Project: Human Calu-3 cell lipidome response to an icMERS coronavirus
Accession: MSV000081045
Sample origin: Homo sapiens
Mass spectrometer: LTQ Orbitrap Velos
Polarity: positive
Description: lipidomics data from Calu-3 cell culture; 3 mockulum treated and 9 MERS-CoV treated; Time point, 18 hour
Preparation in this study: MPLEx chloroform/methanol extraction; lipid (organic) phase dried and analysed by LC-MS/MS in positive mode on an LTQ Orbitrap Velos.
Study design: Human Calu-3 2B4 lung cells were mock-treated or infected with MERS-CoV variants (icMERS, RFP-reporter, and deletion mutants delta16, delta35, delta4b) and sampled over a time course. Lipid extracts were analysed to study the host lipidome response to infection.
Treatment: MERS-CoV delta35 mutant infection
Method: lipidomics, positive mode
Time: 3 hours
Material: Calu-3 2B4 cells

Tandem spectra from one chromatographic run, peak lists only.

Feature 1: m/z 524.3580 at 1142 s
30-100%: 184.073
5-30%: 185.076, 186.077
0-5%: 104.107, 506.350

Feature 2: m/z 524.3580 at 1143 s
30-100%: 184.045, 185.039, 506.455
5-30%: 186.029
0-5%: 339.300, 504.454, 505.604

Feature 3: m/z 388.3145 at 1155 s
30-100%: 370.286, 371.237
5-30%: 226.161, 235.169, 236.116, 315.280, 328.206, 331.263, 332.363, 346.295, 347.258, 352.304, 356.254, 360.298, 372.238
0-5%: 267.726, 269.275, 290.340, 317.341, 345.317, 358.408, 379.133

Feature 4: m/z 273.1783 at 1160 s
30-100%: 217.076, 255.171
5-30%: 131.064, 135.031, 149.049, 163.080, 175.172, 177.140, 189.128, 203.123, 215.186, 229.176, 231.152, 245.203, 263.893
0-5%: 113.003, 137.051, 139.136, 185.082, 199.111, 212.185, 237.109

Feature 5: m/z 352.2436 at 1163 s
30-100%: 334.316, 335.256
5-30%: 194.058, 292.190, 293.208, 306.249, 310.381, 316.291, 317.296, 352.242
0-5%: 165.103, 193.004, 210.118, 230.155, 251.135, 264.234, 265.213, 270.260, 280.277, 291.105, 294.306, 324.329

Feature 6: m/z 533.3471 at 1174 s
30-100%: 473.377, 487.144, 515.474, 516.366
5-30%: 325.369, 375.258, 392.406, 413.507, 419.391, 431.527, 445.302, 451.271, 457.520, 459.302, 474.461, 475.411, 477.320, 488.385, 489.357, 497.560, 514.693, 524.729

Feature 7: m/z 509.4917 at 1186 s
30-100%: 129.857, 170.984, 184.074, 254.248, 255.251, 256.258, 260.945, 300.314, 304.320, 343.742
5-30%: 98.952, 256.279

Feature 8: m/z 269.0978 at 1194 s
30-100%: 233.211, 251.215
5-30%: 111.145, 123.086, 137.079, 177.163, 187.154, 195.218, 209.156, 211.198, 223.198, 226.911, 252.233
0-5%: 85.077, 109.025, 141.128, 149.130, 157.097, 191.174, 193.209, 225.260, 237.260

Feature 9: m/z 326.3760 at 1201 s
30-100%: 298.310, 326.377
0-5%: 95.085, 97.101, 111.116, 123.117, 155.143, 267.163, 281.283, 284.294, 291.267

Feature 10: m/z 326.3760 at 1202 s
30-100%: 298.333, 308.282, 309.352, 326.380
5-30%: 251.027, 267.125, 268.312, 284.304, 291.243
0-5%: 165.045, 183.191, 193.170, 197.117, 207.138, 225.197, 239.246, 253.284, 266.151, 273.341, 280.042, 281.323, 285.126

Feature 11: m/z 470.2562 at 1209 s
30-100%: 216.937
5-30%: 276.252, 452.320, 453.470
0-5%: 277.072, 303.057, 410.307, 435.393, 451.369

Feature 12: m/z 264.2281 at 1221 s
30-100%: 245.256, 246.221
5-30%: 81.030, 97.090, 109.093, 123.042, 135.038, 137.138, 149.070, 151.058, 161.160, 163.163, 164.135, 166.129, 175.105, 177.134, 179.200, 180.230, 189.089, 208.217, 222.241, 247.055

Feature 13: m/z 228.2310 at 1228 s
30-100%: 88.114, 102.106, 116.095, 128.048, 193.184, 210.216, 211.165
5-30%: 95.007, 111.085, 114.101, 123.014, 125.985, 135.973, 144.145, 151.885, 163.165, 164.995, 168.084, 172.157, 184.106, 185.942, 211.804

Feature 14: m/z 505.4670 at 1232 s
30-100%: 184.073, 198.975, 220.956, 393.190, 446.274, 462.253
5-30%: 125.000, 128.954, 144.928, 163.015, 164.928, 171.881, 181.027, 184.883, 228.772, 236.060, 244.014, 278.023, 356.219, 376.173, 465.011, 465.236

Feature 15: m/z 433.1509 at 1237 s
30-100%: 279.099, 335.208, 377.123
5-30%: 215.123, 223.038, 244.987, 271.230, 321.042
0-5%: 159.117, 415.384, 416.417

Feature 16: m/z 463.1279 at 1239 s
30-100%: 445.459
5-30%: 192.988, 197.075, 255.289, 265.257, 297.257, 305.268, 308.384, 333.346, 349.307, 389.425, 403.420, 405.362, 407.358, 417.165, 419.138, 420.237, 421.357, 427.334, 444.480, 446.273
0-5%: 404.384

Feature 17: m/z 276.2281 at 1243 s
30-100%: 107.057, 258.207, 259.298
5-30%: 108.061, 109.075, 123.130, 150.102, 163.106, 175.112, 177.185, 192.166, 193.212, 205.208, 214.952, 234.242, 257.309
0-5%: 153.089, 176.150, 180.015, 241.034, 244.246, 261.249

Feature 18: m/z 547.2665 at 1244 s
30-100%: 491.268, 528.562, 529.459, 530.480
5-30%: 164.899, 220.807, 427.421, 431.296, 433.234, 441.440, 464.410, 484.830, 487.366, 488.443, 489.392, 490.332, 503.359, 511.303, 516.875, 525.354, 538.568
0-5%: 515.460

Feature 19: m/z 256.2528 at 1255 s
30-100%: 221.229, 238.234, 239.215
5-30%: 219.218, 220.244
0-5%: 110.072, 123.055, 124.156, 125.069, 128.104, 129.044, 138.104, 140.092, 150.174, 156.195, 157.183, 164.134, 165.117, 171.117, 185.231, 186.188, 200.248

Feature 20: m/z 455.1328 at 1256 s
30-100%: 437.403, 446.841
5-30%: 213.096, 227.141, 253.284, 309.228, 325.252, 371.109, 373.291, 375.261, 377.395, 391.482, 394.673, 395.330, 397.385, 399.346, 409.352, 411.372, 419.429, 436.347, 438.395, 447.444

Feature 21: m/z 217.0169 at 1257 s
30-100%: 155.032, 157.030, 173.019, 199.044
5-30%: 115.012, 128.981, 157.982, 161.114, 174.950, 175.967, 189.182, 194.050, 200.104
0-5%: 95.131, 119.089, 133.060, 135.018, 198.131

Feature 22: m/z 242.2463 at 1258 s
30-100%: 88.061, 102.013, 116.104
5-30%: 74.078, 83.052, 89.013, 100.051, 109.011, 124.997, 130.080, 163.162, 165.164, 172.147, 182.153, 184.031, 186.101, 191.174, 200.185, 205.174, 223.148, 224.265
0-5%: 183.111

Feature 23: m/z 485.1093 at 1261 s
30-100%: 104.106, 485.111
5-30%: 105.110, 184.073
0-5%: 106.110, 124.999, 133.101, 185.076, 186.077

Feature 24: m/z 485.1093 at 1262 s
30-100%: 103.973, 105.077, 242.247, 243.247, 467.351
5-30%: 106.136, 132.977, 184.063, 244.272, 335.294, 351.246, 352.269, 353.314, 400.172, 402.358, 424.344, 425.254, 427.409, 442.861, 448.530, 466.473, 468.368

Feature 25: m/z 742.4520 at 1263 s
30-100%: 381.254, 433.261, 444.233, 502.392, 639.285, 657.316, 666.620, 683.436, 698.174, 724.385, 725.391, 733.167
5-30%: 344.082, 504.257, 559.982, 578.458, 658.154, 684.447, 686.390, 706.149, 707.449, 714.269

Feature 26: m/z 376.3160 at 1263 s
30-100%: 376.317
5-30%: 316.160, 321.028
0-5%: 91.054, 128.953, 147.020, 151.016, 163.014, 165.032, 175.014, 223.051, 241.063, 244.997, 314.144, 320.112, 334.169

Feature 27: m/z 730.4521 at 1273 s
30-100%: 505.435, 645.630, 670.295, 695.428, 712.416, 713.573, 730.463
5-30%: 255.142, 367.229, 432.150, 451.169, 468.202, 476.155, 489.193, 504.336, 540.148, 625.379, 627.196, 628.405, 648.143, 674.337, 686.081

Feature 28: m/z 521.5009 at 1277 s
30-100%: 280.203
5-30%: 242.194, 245.244, 263.193, 503.386, 504.412
0-5%: 461.405, 462.325, 463.248

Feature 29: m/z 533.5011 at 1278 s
30-100%: 104.107, 474.265
5-30%: 104.885, 105.110, 128.953, 146.982, 328.294, 379.061, 473.259, 515.438
0-5%: 147.119, 161.924, 171.159, 171.163, 242.160, 404.872, 423.225, 486.718

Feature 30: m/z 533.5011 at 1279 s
30-100%: 254.173, 280.227
5-30%: 245.201, 263.255, 474.271, 515.422, 516.440
0-5%: 237.239, 473.288, 475.294, 525.094

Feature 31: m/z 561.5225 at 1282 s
30-100%: 280.199, 281.215, 282.208
5-30%: 245.150, 246.172, 263.172, 264.179, 265.188
0-5%: 247.201, 461.300, 543.452, 544.492

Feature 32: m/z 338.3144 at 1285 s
30-100%: 212.083, 226.081, 242.149, 268.216, 282.229, 296.246, 320.320
5-30%: 123.069, 172.037, 185.970, 193.116, 225.108, 228.171, 240.220, 251.200, 254.229, 276.346, 278.328, 280.279, 294.298, 302.339, 306.267

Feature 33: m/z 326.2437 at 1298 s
30-100%: 298.287, 308.254
5-30%: 266.200, 291.274, 307.328, 309.294
0-5%: 251.238, 280.310, 281.272, 282.320, 290.227

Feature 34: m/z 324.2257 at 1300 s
30-100%: 268.287, 282.341, 306.277, 307.268
5-30%: 123.082, 151.162, 211.135, 212.111, 218.062, 226.240, 240.255, 254.241, 264.215, 265.216, 266.251, 267.115, 279.193, 280.352, 288.362, 289.357, 296.299, 305.375

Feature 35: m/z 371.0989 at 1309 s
30-100%: 266.998, 285.009, 355.069
5-30%: 116.968, 149.045, 195.036, 281.051, 299.061, 339.037
0-5%: 268.949, 268.978, 310.996

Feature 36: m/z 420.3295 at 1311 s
30-100%: 171.119, 266.311, 403.299
0-5%: 401.732

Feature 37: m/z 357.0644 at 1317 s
30-100%: 268.995, 287.006, 357.067
5-30%: 266.998, 267.999, 285.009, 286.009
0-5%: 270.974, 296.296, 341.035

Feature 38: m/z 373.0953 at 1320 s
30-100%: 187.096, 268.995, 283.262, 287.006, 357.067
5-30%: 111.043, 169.087, 195.036, 266.998, 267.999, 283.047, 284.265, 285.008, 286.009, 301.056, 341.037
0-5%: 101.059, 149.045, 196.039, 246.961, 281.050, 373.101

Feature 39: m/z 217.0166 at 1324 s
30-100%: 119.016, 133.036, 147.106, 157.052, 161.163, 173.058, 199.053
5-30%: 57.070, 85.105, 105.082, 111.054, 155.083, 157.984, 175.140, 176.001
0-5%: 95.078, 115.095, 129.092, 131.079, 159.202, 174.098, 199.949

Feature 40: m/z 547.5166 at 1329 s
30-100%: 268.247, 280.232
5-30%: 245.190, 263.224, 530.462
0-5%: 280.862, 443.340, 461.350, 529.444

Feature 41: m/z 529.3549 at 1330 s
30-100%: 408.314
5-30%: 121.937, 520.508
0-5%: 470.378, 511.386

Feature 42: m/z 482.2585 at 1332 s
30-100%: 104.107, 421.208, 482.256
5-30%: 167.979, 184.073
0-5%: 421.270

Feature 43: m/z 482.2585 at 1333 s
30-100%: 104.098, 421.257, 464.394, 465.439
5-30%: 167.877, 397.063, 400.247, 422.269, 424.346, 439.385, 463.525
0-5%: 184.111, 283.207, 291.318, 302.343, 337.224, 423.410, 425.269, 436.430, 446.304, 447.343, 466.434

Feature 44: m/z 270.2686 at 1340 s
30-100%: 235.240, 252.277, 253.270
5-30%: 233.258, 234.246
0-5%: 136.047, 137.093, 150.115, 151.077, 157.190, 165.172, 171.118, 178.142, 179.178, 185.171, 199.223

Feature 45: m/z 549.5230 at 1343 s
30-100%: 269.246, 280.243, 281.242, 282.244
5-30%: 246.184, 263.194, 264.248, 265.283, 268.269, 270.234, 489.363, 531.442
0-5%: 245.166, 247.267, 444.298, 461.336, 462.274, 464.131, 465.204, 491.427, 513.386, 532.370

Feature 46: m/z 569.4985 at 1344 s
30-100%: 465.332, 483.277, 551.385, 552.405
5-30%: 283.251, 287.120, 302.270, 335.352, 421.314, 453.407, 484.242, 485.130, 495.398, 509.439, 510.473, 511.420, 512.363, 527.415, 528.128, 534.419, 547.310, 553.496

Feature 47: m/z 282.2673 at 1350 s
30-100%: 246.195, 247.208, 264.220, 265.204
0-5%: 123.060, 128.087, 149.065, 150.059, 151.155, 156.069, 163.057, 164.099, 165.069, 166.094, 170.152, 171.084, 184.109, 185.170, 198.125, 222.181, 245.201, 263.287

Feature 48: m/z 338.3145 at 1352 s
30-100%: 320.282, 321.353
5-30%: 123.087, 165.103, 184.228, 226.072, 240.109, 251.259, 254.164, 264.250, 268.243, 279.229, 280.301, 282.280, 292.310, 294.258, 295.263, 302.266, 310.314
0-5%: 186.125, 212.125, 246.264

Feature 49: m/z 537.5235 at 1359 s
30-100%: 268.244, 269.254, 270.259
5-30%: 519.400, 520.237
0-5%: 233.234, 234.224, 252.235, 253.246, 477.440, 478.684, 504.095, 521.181

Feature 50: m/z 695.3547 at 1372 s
30-100%: 637.424, 677.679, 686.428
5-30%: 376.231, 411.138, 469.320, 496.757, 500.966, 508.486, 515.339, 579.425, 595.370, 610.348, 629.539, 635.565, 639.374, 642.589, 648.475, 656.763, 660.136, 666.024, 682.599

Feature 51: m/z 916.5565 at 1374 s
30-100%: 581.242, 637.304
5-30%: 393.085, 525.179

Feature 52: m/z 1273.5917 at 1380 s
30-100%: 581.242
5-30%: 393.084, 525.179, 637.304
0-5%: 337.021, 469.116

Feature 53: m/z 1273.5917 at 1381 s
30-100%: 581.262, 637.300
5-30%: 525.178
0-5%: 469.108, 637.983

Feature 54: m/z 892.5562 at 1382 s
30-100%: 581.242, 637.304
5-30%: 256.263, 393.085, 525.180

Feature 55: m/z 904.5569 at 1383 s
30-100%: 581.241, 637.303
5-30%: 393.086, 525.178
0-5%: 268.263, 337.023

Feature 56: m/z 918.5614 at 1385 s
30-100%: 637.498, 638.458, 639.403
5-30%: 280.255, 281.249
0-5%: 582.366, 583.354

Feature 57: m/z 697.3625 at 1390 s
30-100%: 581.241
5-30%: 393.085, 525.178, 637.302, 659.286
0-5%: 337.018, 469.114, 660.286

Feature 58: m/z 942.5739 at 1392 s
30-100%: 581.241, 637.304
5-30%: 393.085, 525.178
0-5%: 337.023

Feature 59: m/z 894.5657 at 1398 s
30-100%: 638.443, 639.350
5-30%: 637.480
0-5%: 582.330, 583.349, 639.988, 659.364

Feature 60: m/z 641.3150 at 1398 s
30-100%: 529.190, 584.250, 585.252
5-30%: 339.027, 395.091, 396.093, 528.188, 641.311
0-5%: 340.030, 394.092, 397.094, 471.114, 472.123, 473.128, 527.186, 614.680
